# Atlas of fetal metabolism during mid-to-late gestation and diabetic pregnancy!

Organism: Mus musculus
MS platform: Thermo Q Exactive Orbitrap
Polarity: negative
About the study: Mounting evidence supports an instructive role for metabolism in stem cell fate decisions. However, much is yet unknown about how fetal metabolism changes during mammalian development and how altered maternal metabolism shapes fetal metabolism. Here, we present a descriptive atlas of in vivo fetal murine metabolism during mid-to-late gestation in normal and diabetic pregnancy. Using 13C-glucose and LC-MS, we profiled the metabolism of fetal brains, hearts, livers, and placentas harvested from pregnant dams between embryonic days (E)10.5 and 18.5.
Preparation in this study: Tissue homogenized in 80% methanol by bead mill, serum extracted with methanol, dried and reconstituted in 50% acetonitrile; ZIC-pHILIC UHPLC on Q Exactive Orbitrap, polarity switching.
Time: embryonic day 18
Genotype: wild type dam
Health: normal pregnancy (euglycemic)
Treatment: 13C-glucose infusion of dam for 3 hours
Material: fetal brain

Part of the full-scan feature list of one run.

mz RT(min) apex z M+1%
232.1168 2.36 5.0e4 - -
99.0431 2.36 3.8e4 - -
93.0326 2.36 3.3e4 - -
209.0881 2.36 3.0e4 - -
168.0561 2.36 2.4e4 - -
187.1145 2.36 1.5e4 - -
268.0690 2.36 1.4e4 - -
252.0349 2.36 1.3e4 - -
121.0229 2.41 9.1e4 - -
121.0238 2.41 7.5e4 - -
121.0319 2.41 6.2e4 - -
127.0492 2.41 4.8e4 - -
99.0068 2.41 4.0e4 - -
121.0333 2.41 3.0e4 - -
166.0771 2.41 2.1e4 - -
77.0376 2.41 1.9e4 - -
253.0784 2.41 1.9e4 - -
241.0703 2.41 1.3e4 - -
188.9841 2.46 1.1e5 - -
146.0259 2.46 7.1e4 - -
411.1851 2.46 5.5e4 1 23
277.0573 2.46 5.0e4 - -
421.1650 2.46 2.5e4 - -
279.0542 2.46 2.2e4 - -
121.0632 2.46 1.9e4 - -
221.1801 2.46 1.3e4 - -
183.0640 2.46 1.2e4 - -
123.9000 2.51 5.8e4 - -
257.0757 2.51 5.3e4 - -
272.0166 2.51 4.3e4 - -
121.0092 2.51 2.3e4 - -
132.8656 2.51 2.2e4 - -
126.0539 2.51 1.8e4 - -
479.2107 2.51 1.7e4 - -
107.9321 2.51 1.5e4 - -
288.0556 2.51 1.2e4 - -
235.1795 2.51 1.1e4 - -
121.0377 2.57 1.8e5 - -
304.0761 2.57 8.2e4 - -
121.0431 2.57 7.3e4 - -
130.9290 2.57 6.9e4 - -
182.9459 2.57 4.7e4 - -
114.9342 2.57 4.4e4 - -
355.0949 2.57 3.7e4 - -
182.9290 2.57 3.4e4 - -
121.0183 2.57 3.4e4 - -
132.9272 2.57 2.9e4 - -
182.9814 2.57 2.2e4 - -
263.0627 2.57 2.1e4 - -
125.8981 2.57 2.0e4 - -
184.9416 2.57 1.4e4 - -
134.8629 2.57 1.3e4 - -
358.1388 2.57 1.3e4 - -
262.1427 2.57 1.2e4 - -
129.0365 2.57 1.2e4 - -
121.0384 2.62 1.5e5 - -
250.0345 2.62 1.5e5 - -
122.9654 2.62 8.9e4 - -
312.0086 2.62 4.8e4 - -
105.9339 2.62 3.9e4 - -
144.0432 2.62 1.8e4 - -
244.9036 2.62 1.4e4 - -
452.1671 2.62 1.3e4 - -
399.1206 2.62 1.1e4 - -
144.0102 2.67 8.0e4 - -
184.9657 2.67 7.0e4 - -
100.0206 2.67 6.8e4 - -
377.1391 2.67 6.0e4 - -
210.0055 2.67 4.4e4 - -
174.0209 2.67 2.9e4 - -
197.0206 2.67 2.2e4 - -
166.0580 2.67 1.7e4 - -
436.0994 2.67 1.5e4 - -
285.0704 2.67 1.4e4 - -
182.9586 2.73 2.0e5 - -
206.0445 2.73 1.8e5 - -
151.0491 2.73 1.5e5 1 8
182.9542 2.73 1.2e5 - -
266.0085 2.73 2.5e4 - -
206.9475 2.73 2.4e4 - -
161.0798 2.73 1.6e4 - -
284.1229 2.73 1.1e4 - -
172.9557 2.78 2.0e5 - -
177.0205 2.78 1.3e5 1 8
290.0269 2.78 5.3e4 - -
187.1064 2.78 4.8e4 - -
199.0159 2.78 3.9e4 - -
228.9296 2.78 3.6e4 - -
276.0525 2.78 2.2e4 - -
278.1122 2.78 2.2e4 - -
154.9450 2.78 2.1e4 - -
204.0313 2.78 1.9e4 - -
173.9554 2.78 1.8e4 - -
156.9410 2.78 1.8e4 - -
138.0538 2.78 1.7e4 - -
235.9513 2.78 1.7e4 - -
255.0457 2.78 1.7e4 - -
188.0003 2.78 1.7e4 - -
316.0422 2.78 1.6e4 - -
174.9525 2.78 1.4e4 - -
708.3424 2.78 1.1e4 - -
113.0336 2.84 2.1e5 - -
188.9371 2.84 6.5e4 - -
204.9111 2.84 3.4e4 - -
343.0605 2.84 2.6e4 - -
151.0049 2.84 2.2e4 - -
258.1440 2.84 2.2e4 - -
377.9795 2.84 1.7e4 - -
232.9227 2.84 1.6e4 - -
410.0387 2.84 1.5e4 - -
260.9266 2.84 1.3e4 - -
217.1171 2.89 1.2e5 - -
182.9329 2.89 8.6e4 - -
243.1328 2.89 4.5e4 - -
298.9110 2.89 3.6e4 - -
215.0450 2.89 3.6e4 - -
140.9759 2.89 3.4e4 - -
220.9339 2.89 3.2e4 - -
166.9551 2.89 3.0e4 - -
138.9393 2.89 2.2e4 - -
167.0439 2.89 2.1e4 - -
264.0889 2.89 1.7e4 - -
175.0590 2.89 1.6e4 - -
210.0422 2.89 1.4e4 - -
134.9709 2.89 1.4e4 - -
327.9824 2.89 1.1e4 - -
192.0313 2.94 4.6e4 - -
276.9294 2.94 3.4e4 - -
133.9896 2.94 3.1e4 - -
158.0438 2.94 2.8e4 - -
284.0866 2.94 2.6e4 - -
217.0016 2.94 2.4e4 - -
158.1164 2.94 1.7e4 - -
320.8926 2.94 1.6e4 - -
168.9973 2.94 1.5e4 - -
182.9699 3.00 8.6e4 - -
197.9611 3.00 5.6e4 - -
223.0736 3.00 4.9e4 - -
182.9392 3.00 3.1e4 - -
164.9842 3.00 2.7e4 - -
152.0442 3.00 2.6e4 - -
183.0268 3.00 2.5e4 - -
166.0595 3.00 2.5e4 - -
255.0954 3.00 2.0e4 - -
203.9948 3.00 1.6e4 - -
184.9360 3.00 1.5e4 - -
310.0841 3.00 1.2e4 - -
224.0906 3.00 1.2e4 - -
227.0650 3.05 1.2e5 1 12
252.0855 3.05 8.7e4 1 16
281.0871 3.05 3.5e4 - -
226.0461 3.05 2.5e4 - -
460.1897 3.05 2.4e4 - -
263.0418 3.05 2.1e4 - -
249.0472 3.05 1.6e4 - -
106.0390 3.05 1.6e4 - -
225.0747 3.05 1.5e4 - -
103.0493 3.05 1.4e4 - -
438.1515 3.05 1.3e4 - -
392.0284 3.05 1.2e4 - -
202.9999 3.05 1.1e4 - -
332.0621 3.05 1.1e4 - -
255.0867 3.10 5.4e4 - -
290.0608 3.10 4.9e4 - -
415.1510 3.10 1.7e4 - -
138.9853 3.10 1.5e4 - -
446.1743 3.15 1.1e5 1 24
222.0749 3.15 7.1e4 - -
163.0693 3.15 7.0e4 1 13
149.0446 3.15 5.3e4 - -
111.0066 3.15 2.7e4 - -
248.0777 3.15 2.4e4 - -
381.1305 3.15 2.1e4 - -
346.0459 3.15 2.0e4 - -
314.1333 3.15 1.8e4 - -
218.0839 3.15 1.7e4 - -
103.0267 3.15 1.3e4 - -
473.1510 3.15 1.3e4 - -
85.0024 3.15 1.2e4 - -
182.9551 3.21 9.9e4 - -
254.0780 3.21 3.8e4 - -
310.1132 3.21 3.5e4 - -
430.1911 3.21 2.4e4 - -
218.1224 3.21 2.4e4 - -
278.0391 3.21 1.8e4 - -
422.0330 3.21 1.7e4 - -
114.0176 3.21 1.7e4 - -
256.0752 3.21 1.5e4 - -
423.1738 3.21 1.5e4 - -
218.1450 3.21 1.4e4 - -
129.9981 3.21 1.4e4 - -
303.0786 3.21 1.3e4 - -
242.1739 3.21 1.2e4 - -
262.0651 3.26 8.6e4 1 12
218.0903 3.26 7.1e4 - -
218.0924 3.26 6.5e4 - -
459.1923 3.26 5.4e4 1 24
179.0328 3.26 4.8e4 - -
241.0866 3.26 3.4e4 - -
219.0991 3.26 2.7e4 - -
218.0871 3.26 2.3e4 - -
215.1016 3.26 2.2e4 - -
100.0384 3.26 2.0e4 - -
136.0053 3.26 1.7e4 - -
264.1581 3.26 1.3e4 - -
281.0967 3.32 2.2e5 1 12
392.0654 3.32 1.6e5 1 16
132.0103 3.32 1.0e5 - -
163.0160 3.32 1.0e5 - -
198.9520 3.32 7.5e4 - -
400.0509 3.32 6.9e4 1 18
215.0652 3.32 6.2e4 1 22
146.0799 3.32 5.4e4 - -
451.1695 3.32 5.3e4 - -
456.2314 3.32 4.2e4 1 21
258.9188 3.32 4.1e4 - -
184.9673 3.32 2.3e4 - -
182.0439 3.32 2.2e4 - -
407.1434 3.32 1.9e4 - -
399.0548 3.32 1.8e4 - -
218.0155 3.32 1.7e4 - -
344.0563 3.32 1.4e4 - -
325.1047 3.32 1.4e4 - -
237.0529 3.32 1.3e4 - -
184.8917 3.32 1.2e4 - -
662.2548 3.32 1.1e4 - -
429.1875 3.37 1.3e5 - -
212.0000 3.37 1.2e5 - -
182.9443 3.37 4.3e4 - -
321.0779 3.37 2.9e4 - -
151.0104 3.37 2.7e4 - -
182.9814 3.37 2.1e4 - -
171.0753 3.37 1.7e4 - -
485.1955 3.37 1.6e4 - -
236.0025 3.37 1.6e4 - -
640.2734 3.37 1.4e4 - -
195.0310 3.37 1.3e4 - -
71.0480 3.37 1.3e4 - -
221.1800 3.37 1.1e4 - -
73.0276 3.42 1.1e5 - -
309.1100 3.42 4.5e4 - -
266.0871 3.42 3.9e4 - -
445.1962 3.42 2.7e4 - -
244.0976 3.42 1.8e4 - -
470.0049 3.42 1.6e4 - -
481.1737 3.42 1.5e4 - -
185.0546 3.42 1.1e4 - -
670.2780 3.42 1.1e4 - -
322.0743 3.48 1.0e5 1 10
188.0542 3.48 8.2e4 - -
218.1383 3.48 6.2e4 - -
180.0392 3.48 5.5e4 - -
256.0570 3.48 3.4e4 - -
224.0807 3.48 2.7e4 - -
218.0564 3.48 1.5e4 - -
163.0591 3.48 1.3e4 - -
292.0835 3.48 1.3e4 - -
111.0312 3.48 1.2e4 - -
219.0424 3.48 1.1e4 - -
180.0314 3.53 1.2e5 - -
88.0385 3.53 7.8e4 - -
256.0916 3.53 6.7e4 - -
184.9878 3.53 3.6e4 - -
409.1795 3.53 2.2e4 - -
207.0854 3.53 2.0e4 - -
344.1435 3.53 2.0e4 - -
88.0102 3.53 1.3e4 - -
435.1944 3.53 1.1e4 - -
164.0001 3.58 2.1e5 1 5
182.9899 3.58 1.1e5 - -
184.9657 3.58 6.5e4 - -
394.0892 3.58 3.1e4 - -
167.0138 3.58 3.1e4 - -
133.0588 3.58 1.7e4 - -
123.0543 3.58 1.2e4 - -
173.0908 3.58 1.1e4 - -
379.0121 3.63 1.7e5 1 13
408.1114 3.63 9.7e4 1 14
400.0884 3.63 6.8e4 - -
210.9838 3.63 6.0e4 - -
110.9737 3.63 4.9e4 - -
243.0787 3.63 4.2e4 - -
218.1101 3.63 4.0e4 - -
112.0383 3.63 3.2e4 - -
174.0537 3.63 2.9e4 - -
430.0927 3.63 2.7e4 - -
370.9518 3.63 2.5e4 - -
120.9944 3.63 2.4e4 - -
106.9787 3.63 1.6e4 - -
178.9918 3.63 1.6e4 - -
400.9938 3.63 1.3e4 - -
106.0390 3.63 1.2e4 - -
187.9976 3.69 1.5e5 - -
407.1071 3.69 3.8e4 - -
227.9900 3.69 3.6e4 - -
306.0239 3.69 3.1e4 - -
489.0980 3.69 2.6e4 - -
378.0079 3.69 2.5e4 - -
355.0583 3.69 2.5e4 - -
203.1015 3.69 2.3e4 - -
443.9531 3.69 2.2e4 - -
461.9639 3.69 2.1e4 - -
328.1042 3.69 2.0e4 - -
250.9762 3.69 1.9e4 - -
371.0312 3.69 1.9e4 - -
148.0053 3.69 1.2e4 - -
293.9618 3.69 1.1e4 - -
190.0157 3.74 1.3e5 - -
377.1026 3.74 1.1e5 1 15
182.9866 3.74 1.0e5 - -
355.0223 3.74 6.2e4 - -
144.0643 3.74 4.3e4 - -
185.0113 3.74 3.4e4 - -
72.9913 3.74 2.8e4 - -
301.0700 3.74 2.7e4 - -
132.0555 3.74 2.5e4 - -
333.0405 3.74 1.9e4 - -
197.9556 3.74 1.9e4 - -
383.1098 3.74 1.7e4 - -
409.1252 3.74 1.5e4 - -
138.9990 3.74 1.3e4 - -
165.9923 3.79 9.0e4 - -
147.0640 3.79 3.8e4 - -
100.0020 3.79 3.6e4 - -
340.0312 3.79 2.9e4 - -
181.0575 3.79 2.2e4 - -
169.0597 3.79 1.9e4 - -
244.1279 3.79 1.7e4 - -
414.1169 3.79 1.6e4 - -
249.9981 3.79 1.5e4 - -
339.9801 3.85 1.4e5 - -
216.0854 3.85 1.3e5 - -
203.0303 3.85 6.1e4 - -
411.1053 3.85 5.6e4 - -
182.9792 3.85 4.0e4 - -
181.0218 3.85 3.8e4 - -
379.1690 3.85 3.7e4 - -
105.0445 3.85 3.1e4 - -
327.0822 3.85 3.0e4 - -
139.0491 3.85 2.5e4 - -
417.9570 3.85 2.5e4 - -
370.0543 3.85 2.3e4 - -
208.0592 3.85 2.0e4 - -
94.9686 3.85 1.6e4 - -
165.9867 3.85 1.6e4 - -
193.0799 3.90 1.1e5 - -
164.0559 3.90 1.0e5 - -
400.1578 3.90 7.3e4 - -
166.0232 3.90 6.1e4 - -
166.0100 3.90 5.4e4 - -
183.0287 3.90 5.1e4 - -
150.0208 3.90 4.7e4 - -
251.0765 3.90 3.2e4 - -
164.1261 3.90 2.9e4 - -
166.0024 3.90 2.8e4 - -
202.0699 3.90 2.4e4 - -
165.9592 3.90 2.1e4 - -
204.0312 3.90 1.8e4 - -
200.0011 3.90 1.5e4 - -
178.0156 3.95 1.4e5 - -
79.9550 3.95 1.1e5 - -
164.0460 3.95 8.5e4 - -
163.0378 3.95 7.6e4 - -
164.0767 3.95 6.9e4 - -
167.0151 3.95 6.3e4 - -
392.1352 3.95 5.6e4 - -
90.0331 3.95 4.7e4 - -
250.0733 3.95 4.1e4 - -
199.0358 3.95 3.2e4 - -
301.1380 3.95 3.1e4 - -
135.0276 3.95 2.3e4 - -
250.1427 3.95 1.9e4 - -
341.9766 3.95 1.7e4 - -
147.0429 4.00 1.7e5 - -
350.1063 4.00 1.3e5 1 14
89.0101 4.00 1.2e5 - -
135.0429 4.00 1.0e5 - -
279.0658 4.00 9.1e4 - -
92.0376 4.00 8.1e4 - -
111.0066 4.00 5.1e4 - -
462.1689 4.00 5.0e4 - -
351.1295 4.00 5.0e4 - -
316.1182 4.00 4.1e4 - -
142.0487 4.00 4.0e4 - -
74.0227 4.00 3.6e4 - -
353.1123 4.00 3.4e4 - -
375.1563 4.00 3.3e4 - -
258.0769 4.00 3.2e4 - -
166.0315 4.00 3.2e4 - -
288.0441 4.00 3.2e4 - -
165.0667 4.00 3.1e4 - -
181.0737 4.00 3.1e4 - -
248.0518 4.00 3.1e4 - -
170.0184 4.00 2.8e4 - -
353.0758 4.00 2.7e4 - -
110.0227 4.00 2.7e4 - -
287.0682 4.00 2.5e4 - -
244.1168 4.00 2.5e4 - -
122.0226 4.00 2.4e4 - -
282.0758 4.00 2.4e4 - -
